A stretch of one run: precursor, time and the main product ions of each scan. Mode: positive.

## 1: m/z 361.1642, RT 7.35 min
91.0547 Th, 14; 93.0704 Th, 11; 241.1218 Th, 11; 269.1540 Th, 15; 297.1485 Th, 16; 297.1857 Th, 13; 315.1591 Th, 17; 343.1534 Th, 23; 343.1911 Th, 19; 361.1626 Th, 100

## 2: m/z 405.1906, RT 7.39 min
107.0859 Th, 20; 109.0652 Th, 17; 119.0861 Th, 16; 123.0803 Th, 15; 145.1008 Th, 14; 171.1165 Th, 14; 341.1747 Th, 15; 369.1667 Th, 17; 387.1770 Th, 23; 405.1892 Th, 100

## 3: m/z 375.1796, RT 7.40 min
93.0705 Th, 9; 107.0858 Th, 9; 119.0858 Th, 8; 203.1553 Th, 11; 269.1544 Th, 9; 311.1646 Th, 9; 329.1745 Th, 12; 357.1700 Th, 17; 357.2039 Th, 11; 375.1784 Th, 100

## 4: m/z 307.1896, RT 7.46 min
99.0445 Th, 12; 107.0859 Th, 10; 119.0858 Th, 10; 121.1014 Th, 12; 243.1378 Th, 10; 261.1487 Th, 10; 271.1696 Th, 10; 289.1439 Th, 14; 289.1799 Th, 18; 307.1890 Th, 100

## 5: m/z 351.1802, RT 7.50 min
101.0601 Th, 43; 107.0857 Th, 44; 133.1012 Th, 50; 145.1013 Th, 46; 159.1169 Th, 43; 287.1649 Th, 72; 305.1756 Th, 52; 315.1594 Th, 61; 333.1699 Th, 94; 351.1782 Th, 100

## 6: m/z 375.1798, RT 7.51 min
107.0859 Th, 11; 159.1167 Th, 10; 171.1167 Th, 10; 203.1543 Th, 15; 311.1649 Th, 14; 329.1754 Th, 15; 339.1933 Th, 12; 357.1685 Th, 19; 357.2079 Th, 14; 375.1783 Th, 100

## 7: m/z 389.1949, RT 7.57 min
83.0498 Th, 10; 105.0703 Th, 11; 107.0858 Th, 14; 111.0444 Th, 14; 119.0855 Th, 13; 155.0703 Th, 49; 173.0815 Th, 15; 343.1907 Th, 10; 371.1855 Th, 20; 389.1935 Th, 100

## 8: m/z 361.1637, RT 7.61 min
91.0548 Th, 14; 95.0859 Th, 14; 119.0858 Th, 12; 133.1011 Th, 12; 269.1537 Th, 12; 297.1489 Th, 14; 315.1585 Th, 14; 343.1536 Th, 24; 343.1907 Th, 21; 361.1627 Th, 100

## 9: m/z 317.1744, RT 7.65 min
95.0861 Th, 21; 119.0858 Th, 22; 145.1013 Th, 23; 157.1012 Th, 21; 171.1171 Th, 22; 257.1541 Th, 22; 271.1697 Th, 31; 299.1276 Th, 20; 299.1646 Th, 35; 317.1737 Th, 100

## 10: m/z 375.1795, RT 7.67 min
93.0705 Th, 12; 107.0857 Th, 13; 119.0856 Th, 12; 145.1011 Th, 16; 297.1484 Th, 12; 311.1646 Th, 17; 329.1748 Th, 14; 357.1674 Th, 22; 357.2083 Th, 15; 375.1780 Th, 100

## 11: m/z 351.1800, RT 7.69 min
107.0860 Th, 45; 109.0651 Th, 62; 119.0859 Th, 53; 121.0650 Th, 89; 145.1012 Th, 47; 287.1643 Th, 66; 315.1590 Th, 63; 333.1696 Th, 79; 333.2064 Th, 44; 351.1782 Th, 100

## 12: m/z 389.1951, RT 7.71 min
81.0707 Th, 9; 95.0862 Th, 8; 107.0859 Th, 11; 119.0858 Th, 10; 145.1017 Th, 9; 325.1807 Th, 14; 343.1920 Th, 10; 353.1725 Th, 9; 371.1848 Th, 19; 389.1947 Th, 100

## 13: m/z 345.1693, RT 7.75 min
107.0861 Th, 9; 119.0862 Th, 8; 145.1014 Th, 10; 155.0706 Th, 9; 171.1165 Th, 10; 183.1166 Th, 9; 281.1541 Th, 10; 299.1645 Th, 16; 327.1587 Th, 16; 345.1676 Th, 100

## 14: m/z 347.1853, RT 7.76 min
81.0706 Th, 16; 95.0861 Th, 16; 107.0859 Th, 16; 145.1013 Th, 16; 171.1170 Th, 19; 283.1698 Th, 27; 301.1804 Th, 25; 311.1643 Th, 17; 329.1750 Th, 36; 347.1844 Th, 100

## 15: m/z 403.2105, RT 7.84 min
95.0861 Th, 20; 107.0861 Th, 20; 121.1015 Th, 23; 131.0857 Th, 23; 133.1012 Th, 21; 339.1958 Th, 20; 357.2066 Th, 22; 367.1372 Th, 30; 385.2015 Th, 27; 403.2116 Th, 100

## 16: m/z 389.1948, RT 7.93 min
93.0704 Th, 10; 107.0859 Th, 11; 131.0855 Th, 10; 133.1012 Th, 14; 145.1011 Th, 11; 171.1170 Th, 10; 325.1792 Th, 12; 343.1901 Th, 14; 371.1844 Th, 21; 389.1939 Th, 100

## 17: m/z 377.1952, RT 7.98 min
81.0704 Th, 26; 107.0859 Th, 25; 119.0857 Th, 22; 133.1014 Th, 21; 171.1170 Th, 22; 186.2220 Th, 28; 313.1798 Th, 25; 341.1748 Th, 29; 359.1857 Th, 40; 377.1939 Th, 100

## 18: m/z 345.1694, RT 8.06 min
95.0859 Th, 9; 135.0805 Th, 17; 145.1011 Th, 9; 226.2172 Th, 17; 240.2328 Th, 10; 281.1538 Th, 11; 299.1644 Th, 14; 327.1588 Th, 19; 327.1955 Th, 12; 345.1678 Th, 100

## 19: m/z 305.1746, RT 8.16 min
107.0859 Th, 18; 145.1013 Th, 16; 159.1171 Th, 19; 171.1171 Th, 15; 241.1585 Th, 16; 245.1541 Th, 18; 259.1697 Th, 20; 287.1645 Th, 36; 287.2009 Th, 17; 305.1738 Th, 100

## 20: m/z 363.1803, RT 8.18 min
91.0548 Th, 25; 107.0859 Th, 25; 119.0859 Th, 29; 145.1014 Th, 28; 257.1537 Th, 24; 299.1646 Th, 25; 317.1752 Th, 25; 327.1589 Th, 27; 345.1697 Th, 35; 363.1780 Th, 100

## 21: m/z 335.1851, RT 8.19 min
95.0860 Th, 22; 109.1015 Th, 21; 121.1016 Th, 22; 159.1167 Th, 22; 271.1696 Th, 21; 299.1648 Th, 22; 299.2006 Th, 21; 317.1750 Th, 35; 317.2117 Th, 28; 335.1841 Th, 100

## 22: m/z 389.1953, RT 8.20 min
95.0863 Th, 11; 105.0704 Th, 11; 107.0858 Th, 16; 119.0857 Th, 11; 121.1014 Th, 11; 133.1012 Th, 15; 157.1016 Th, 12; 353.1743 Th, 13; 371.1845 Th, 22; 389.1939 Th, 100

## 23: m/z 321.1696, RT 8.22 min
91.0547 Th, 30; 107.0860 Th, 26; 119.0859 Th, 26; 121.1014 Th, 25; 257.1536 Th, 36; 275.1644 Th, 29; 285.1845 Th, 27; 303.1591 Th, 43; 303.1956 Th, 32; 321.1687 Th, 100

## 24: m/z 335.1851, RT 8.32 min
95.0860 Th, 28; 107.0859 Th, 33; 109.1016 Th, 28; 119.0858 Th, 30; 133.1014 Th, 34; 159.1166 Th, 28; 271.1692 Th, 31; 317.1746 Th, 43; 317.2115 Th, 33; 335.1838 Th, 100

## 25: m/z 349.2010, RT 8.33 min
95.0861 Th, 26; 107.0858 Th, 28; 119.0858 Th, 24; 121.1014 Th, 24; 145.1013 Th, 31; 159.1171 Th, 24; 285.1851 Th, 33; 313.1801 Th, 32; 331.1906 Th, 53; 349.1998 Th, 100

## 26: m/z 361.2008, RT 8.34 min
107.0860 Th, 21; 109.0652 Th, 14; 109.1016 Th, 14; 119.0859 Th, 14; 121.1014 Th, 15; 133.1016 Th, 16; 297.1842 Th, 15; 325.1796 Th, 13; 343.1901 Th, 24; 361.1996 Th, 100

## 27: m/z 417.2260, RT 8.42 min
95.0858 Th, 11; 105.0709 Th, 8; 107.0865 Th, 9; 119.0865 Th, 9; 171.1179 Th, 8; 177.0906 Th, 9; 357.2080 Th, 10; 381.2094 Th, 8; 399.2195 Th, 12; 417.2295 Th, 100

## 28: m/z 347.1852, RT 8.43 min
107.0862 Th, 17; 119.0859 Th, 18; 121.1016 Th, 17; 145.1013 Th, 19; 159.1168 Th, 19; 283.1684 Th, 21; 287.1642 Th, 17; 301.1803 Th, 20; 329.1746 Th, 33; 347.1843 Th, 100

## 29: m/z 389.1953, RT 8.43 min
95.0498 Th, 11; 95.0860 Th, 15; 107.0858 Th, 13; 133.1009 Th, 13; 145.1013 Th, 14; 157.1017 Th, 12; 353.2281 Th, 13; 371.1844 Th, 24; 371.2233 Th, 12; 389.1939 Th, 100

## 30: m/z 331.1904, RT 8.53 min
81.0705 Th, 17; 105.0704 Th, 17; 107.0860 Th, 20; 119.0859 Th, 16; 157.1011 Th, 16; 267.1748 Th, 16; 271.1697 Th, 18; 285.1850 Th, 30; 313.1800 Th, 40; 331.1893 Th, 100

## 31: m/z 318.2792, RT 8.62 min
81.0704 Th, 5; 91.0548 Th, 45; 95.0861 Th, 7; 109.1016 Th, 8; 113.0963 Th, 3; 169.1044 Th, 3; 183.1744 Th, 35; 226.2166 Th, 22; 256.2638 Th, 7; 318.2778 Th, 100

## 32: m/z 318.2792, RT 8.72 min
84.0814 Th, 6; 91.0548 Th, 43; 95.0861 Th, 7; 109.1016 Th, 11; 127.1119 Th, 9; 140.1071 Th, 5; 183.1745 Th, 87; 226.2166 Th, 12; 256.2635 Th, 6; 318.2772 Th, 100

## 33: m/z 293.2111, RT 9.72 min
95.0861 Th, 38; 109.1017 Th, 29; 119.0859 Th, 29; 121.1013 Th, 30; 131.0858 Th, 100; 203.1068 Th, 47; 257.1902 Th, 31; 275.1650 Th, 29; 275.2009 Th, 61; 293.2086 Th, 52

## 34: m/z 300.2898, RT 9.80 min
81.0705 Th, 15; 85.1019 Th, 14; 93.0704 Th, 10; 95.0862 Th, 17; 104.0711 Th, 100; 109.1014 Th, 9; 172.1697 Th, 9; 254.1992 Th, 9; 265.2158 Th, 14; 282.2793 Th, 38

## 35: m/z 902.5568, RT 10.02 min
91.0549 Th, 3; 315.9142 Th, 3; 373.0117 Th, 3; 390.3832 Th, 4; 451.2571 Th, 10; 474.4634 Th, 3; 550.3186 Th, 15; 640.3155 Th, 3; 858.5241 Th, 4; 902.5590 Th, 100

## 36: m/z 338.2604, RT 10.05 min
91.0548 Th, 94; 92.0267 Th, 4; 125.0153 Th, 3; 210.2217 Th, 6; 212.2374 Th, 11; 246.1984 Th, 30; 302.2847 Th, 4; 338.2593 Th, 100

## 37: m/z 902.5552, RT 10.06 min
129.1245 Th, 6; 135.9950 Th, 5; 186.1300 Th, 5; 368.4454 Th, 5; 451.2539 Th, 14; 550.3201 Th, 15; 858.5281 Th, 6; 902.5599 Th, 100

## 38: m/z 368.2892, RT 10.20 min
91.0548 Th, 67; 95.0859 Th, 2; 107.0859 Th, 2; 119.0859 Th, 3; 238.2529 Th, 36; 273.2213 Th, 4; 276.2265 Th, 6; 330.3156 Th, 99; 332.3224 Th, 9; 368.2909 Th, 100

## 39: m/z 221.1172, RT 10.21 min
95.0860 Th, 10; 105.0703 Th, 9; 133.1013 Th, 13; 137.0599 Th, 21; 161.0962 Th, 99; 165.0547 Th, 100; 175.1118 Th, 25; 179.1067 Th, 85; 203.1067 Th, 21; 221.1161 Th, 86

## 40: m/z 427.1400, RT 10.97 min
196.0386 Th, 2; 202.0499 Th, 13; 249.0654 Th, 3; 292.0841 Th, 2; 324.3253 Th, 3; 334.0818 Th, 13; 352.0929 Th, 100

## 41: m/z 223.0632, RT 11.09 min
81.0704 Th, 28; 93.0706 Th, 22; 95.0863 Th, 40; 107.0861 Th, 42; 109.0655 Th, 23; 149.0233 Th, 21; 149.0961 Th, 27; 163.1118 Th, 31; 205.1591 Th, 24; 223.0634 Th, 100

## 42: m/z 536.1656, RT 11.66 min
91.0581 Th, 13; 149.0450 Th, 19; 167.0554 Th, 27; 225.0429 Th, 6; 239.0953 Th, 11; 281.0523 Th, 10; 283.0309 Th, 6; 299.0619 Th, 100; 344.9764 Th, 19; 415.0381 Th, 15

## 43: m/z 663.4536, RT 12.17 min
140.1076 Th, 2; 154.1226 Th, 15; 172.1333 Th, 23; 327.0781 Th, 26; 383.1410 Th, 39; 439.2036 Th, 63; 495.2662 Th, 100; 551.3290 Th, 59; 607.3911 Th, 31; 663.4500 Th, 7

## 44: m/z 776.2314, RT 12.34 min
91.0580 Th, 70; 167.0556 Th, 26; 223.0639 Th, 29; 225.0424 Th, 24; 285.0097 Th, 60; 299.0616 Th, 87; 355.0700 Th, 100; 359.0285 Th, 64; 371.1011 Th, 29; 429.0887 Th, 24

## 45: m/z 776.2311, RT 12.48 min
91.0579 Th, 80; 167.0559 Th, 23; 223.0636 Th, 34; 225.0424 Th, 27; 285.0094 Th, 70; 299.0616 Th, 100; 355.0705 Th, 97; 359.0287 Th, 72; 371.1015 Th, 25; 429.0904 Th, 26

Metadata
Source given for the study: environmental samples
Mass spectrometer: Q Exactive
Preparation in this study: Seawater dissolved organic matter extracted on PPL solid-phase cartridges; analysed by LC-MS/MS on a Q Exactive.
Sample: material: seawater dissolved organic matter (PPL extract); setting: coastal survey (MBHUI); extract: PPL solid phase extraction
Project: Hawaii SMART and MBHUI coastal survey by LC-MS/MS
